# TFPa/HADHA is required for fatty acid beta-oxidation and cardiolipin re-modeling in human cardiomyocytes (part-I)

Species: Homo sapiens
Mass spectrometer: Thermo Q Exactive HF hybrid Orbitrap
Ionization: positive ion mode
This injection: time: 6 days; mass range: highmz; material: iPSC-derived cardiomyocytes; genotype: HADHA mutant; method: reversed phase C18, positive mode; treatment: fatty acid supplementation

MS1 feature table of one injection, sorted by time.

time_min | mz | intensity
10.79 | 1774.5487 | 8.6e4
10.79 | 1895.6071 | 8.0e4
10.79 | 1748.5301 | 6.7e4
10.80 | 1722.5139 | 5.0e4
10.80 | 1800.5732 | 4.3e4
10.80 | 1749.5331 | 7.9e4
10.80 | 1273.0374 | 5.2e4
10.80 | 1300.0566 | 3.8e4
10.81 | 1298.0501 | 9.0e4
10.81 | 1272.0348 | 7.1e4
10.81 | 1728.5259 | 3.6e4
10.81 | 1585.3916 | 3.4e4
10.82 | 1729.5299 | 3.9e4
10.83 | 1754.5347 | 5.5e4
10.88 | 1865.6497 | 1.4e5
10.88 | 1698.5143 | 4.4e4
10.88 | 1787.5962 | 3.9e5
10.88 | 1759.5729 | 1.9e5
10.88 | 1839.6337 | 1.9e5
10.88 | 1874.6167 | 1.4e5
10.88 | 1724.5299 | 8.2e4
10.88 | 1733.5571 | 6.6e4
10.89 | 1900.6333 | 5.9e4
10.89 | 1729.5936 | 3.3e4
10.89 | 1785.5885 | 4.3e5
10.89 | 1812.6079 | 3.7e5
10.89 | 1873.6132 | 3.7e5
10.89 | 1898.6260 | 3.3e5
10.89 | 1725.5341 | 9.4e4
10.89 | 1891.6668 | 5.6e4
10.89 | 1868.6678 | 5.1e4
10.89 | 1893.6725 | 5.1e4
10.89 | 1781.6425 | 4.4e4
10.91 | 1896.6193 | 3.6e5
10.91 | 1811.6048 | 2.9e5
10.91 | 1899.6295 | 1.6e5
10.91 | 1776.5630 | 1.2e5
10.91 | 1750.5474 | 1.1e5
10.91 | 1806.5610 | 1.0e5
10.91 | 1726.5871 | 9.2e4
10.91 | 1892.6682 | 7.7e4
10.91 | 1780.5473 | 7.4e4
10.91 | 1834.5963 | 6.0e4
10.91 | 1691.5471 | 4.1e4
10.91 | 1747.5786 | 3.8e4
10.91 | 1351.0858 | 3.8e4
10.91 | 1266.0685 | 3.3e4
10.92 | 1777.5664 | 1.4e5
10.92 | 1802.5784 | 7.9e4
10.92 | 1832.5881 | 7.8e4
10.92 | 1350.0823 | 3.7e4
10.92 | 1809.5742 | 3.6e4
10.92 | 1265.0647 | 3.5e4
10.92 | 1837.6244 | 3.5e4
10.92 | 1922.6366 | 7.8e4
10.98 | 1301.1957 | 5.3e4
10.99 | 1300.1923 | 5.2e4
11.00 | 1324.0682 | 6.3e4
11.01 | 1573.4325 | 1.0e5
11.02 | 1575.4312 | 1.1e5
11.02 | 1572.4318 | 6.8e4
11.06 | 1768.5479 | 5.8e4
11.06 | 1794.5714 | 1.4e5
11.07 | 1248.0337 | 4.8e4
11.07 | 1804.5997 | 4.3e4
11.07 | 1847.6050 | 1.9e5
11.07 | 1820.5839 | 1.8e5
11.08 | 1873.6210 | 1.6e5
11.08 | 1274.0494 | 1.2e5
11.08 | 1899.6399 | 1.0e5
11.08 | 1808.5900 | 7.4e4
11.08 | 1778.5810 | 7.3e4
11.08 | 1816.6413 | 7.1e4
11.08 | 1790.6198 | 6.7e4
11.08 | 1834.5968 | 5.7e4
11.08 | 1776.5739 | 4.6e4
11.08 | 1782.5699 | 3.5e4
11.08 | 1925.6550 | 3.4e4
11.08 | 1692.5229 | 3.2e5
11.08 | 1736.5138 | 3.3e4
11.09 | 1722.5526 | 2.0e5
11.09 | 1688.5714 | 1.8e5
11.09 | 1862.4708 | 6.2e4
11.09 | 1891.4816 | 4.0e4
11.10 | 1687.5688 | 1.5e5
11.10 | 1831.5239 | 1.4e5
11.10 | 1760.5290 | 1.1e5
11.10 | 1802.4936 | 1.0e5
11.10 | 1858.5493 | 7.9e4
11.10 | 1762.5315 | 7.9e4
11.10 | 1745.8293 | 6.1e4
11.10 | 1861.4682 | 6.0e4
11.10 | 1916.5066 | 5.9e4
11.10 | 1886.4790 | 5.8e4
11.10 | 1776.6011 | 5.5e4
11.10 | 1690.5796 | 5.5e4
11.10 | 1805.5048 | 5.4e4
11.10 | 1750.5687 | 4.9e4
11.10 | 1734.5101 | 4.5e4
11.10 | 1863.4637 | 4.4e4
